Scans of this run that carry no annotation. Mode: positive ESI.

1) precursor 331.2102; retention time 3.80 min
mz,intensity
131.0063,48
149.0597,82
329.1943,158
331.2102,999

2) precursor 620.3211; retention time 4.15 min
mz,intensity
289.9434,38
331.9539,81
351.9596,87
353.9544,38
393.9709,181
413.9755,100
415.9703,126
455.9873,205
475.9941,197
477.9896,387
540.0056,999
541.0092,128
558.0177,316
559.0192,60

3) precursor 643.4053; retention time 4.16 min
mz,intensity
103.0376,51
133.0839,62
177.1098,48
184.0718,71
552.2307,999
553.2310,233
554.2387,177
570.2349,76
571.2358,106
641.3484,54

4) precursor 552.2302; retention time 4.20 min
mz,intensity
506.2295,31
518.2002,30
534.2162,143
535.2201,32
552.2294,999

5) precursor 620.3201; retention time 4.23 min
mz,intensity
289.9429,57
331.9520,83
351.9604,53
373.9644,52
393.9700,211
413.9763,114
415.9726,146
455.9864,181
457.9821,59
475.9942,231
477.9884,376
540.0052,999
541.0099,107
558.0150,344

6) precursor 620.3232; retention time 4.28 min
mz,intensity
289.9417,53
331.9531,110
351.9592,74
393.9684,171
395.9637,63
413.9771,106
415.9714,152
455.9857,150
457.9864,48
475.9935,218
477.9895,394
540.0062,999
541.0054,102
558.0159,365

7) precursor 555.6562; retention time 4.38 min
mz,intensity
102.0671,120
133.0859,248
148.0016,218
413.2666,180
464.2827,158
502.2485,183
503.2551,122
518.2062,519
519.2352,124
520.2373,265
521.2635,169
536.2336,999
537.2365,303
538.2429,521

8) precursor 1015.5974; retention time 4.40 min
mz,intensity
319.2435,25
337.2525,136
338.2570,45
462.2672,999
463.2701,275
464.2708,83
465.2735,24
480.2770,388
481.2816,118
482.2815,28
498.2880,246
499.2893,77
516.3003,65
517.3006,28

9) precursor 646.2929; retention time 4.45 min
mz,intensity
480.2675,34
536.2383,52
554.2448,999
555.2509,343
556.2476,125
557.2457,36
558.2404,34
572.2521,42
573.2540,47
644.0242,59

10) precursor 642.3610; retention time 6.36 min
mz,intensity
188.0931,69
220.0379,125
283.0169,49
304.0776,42
339.2892,999
340.2923,289
363.2850,162
364.2967,51
465.2402,66
483.2497,47

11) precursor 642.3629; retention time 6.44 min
mz,intensity
122.0596,77
140.0701,63
152.0706,187
188.0920,380
206.1033,102
220.0371,57
294.0737,91
339.2899,999
340.2932,245
540.3079,140
558.3207,377
559.3248,125
588.3317,61
606.3393,82

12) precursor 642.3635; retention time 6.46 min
mz,intensity
122.0605,85
140.0700,80
152.0706,138
170.0807,48
188.0921,266
206.1012,53
220.0357,99
294.0754,89
339.2898,999
340.2925,216
540.3094,142
558.3202,326
559.3248,130
588.3300,71

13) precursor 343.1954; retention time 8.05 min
mz,intensity
110.9763,58
211.0610,53
341.2683,50
343.1953,999

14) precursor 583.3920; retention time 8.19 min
mz,intensity
505.3399,38
581.3661,48
583.3948,999

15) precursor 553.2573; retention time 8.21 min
mz,intensity
419.1902,67
420.1834,49
550.6301,251
551.6284,57
553.2554,999

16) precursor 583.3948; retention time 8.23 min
mz,intensity
583.3934,999

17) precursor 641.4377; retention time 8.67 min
mz,intensity
505.3313,49
641.4363,999

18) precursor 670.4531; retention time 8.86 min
mz,intensity
311.2931,30
447.2935,32
670.4566,999

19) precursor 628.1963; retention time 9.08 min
mz,intensity
223.0653,656
224.0640,166
225.0435,167
266.9973,205
281.0522,265
285.0076,395
299.0618,473
300.0613,187
301.0564,122
355.0699,999
356.0681,348
357.0668,256
359.0311,182
371.1018,316

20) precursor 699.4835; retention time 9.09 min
mz,intensity
384.3261,118
385.3344,46
401.3508,86
699.4788,999

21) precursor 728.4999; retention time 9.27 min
mz,intensity
389.2450,51
505.3393,57
728.5026,999

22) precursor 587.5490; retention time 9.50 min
mz,intensity
558.0068,41
587.5507,999

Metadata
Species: Mus musculus
Mass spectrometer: impact
Study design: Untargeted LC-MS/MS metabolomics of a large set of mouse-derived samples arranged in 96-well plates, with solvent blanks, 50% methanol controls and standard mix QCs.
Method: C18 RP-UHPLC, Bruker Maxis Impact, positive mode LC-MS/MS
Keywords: GNPS, Metabolomics, mus musculus
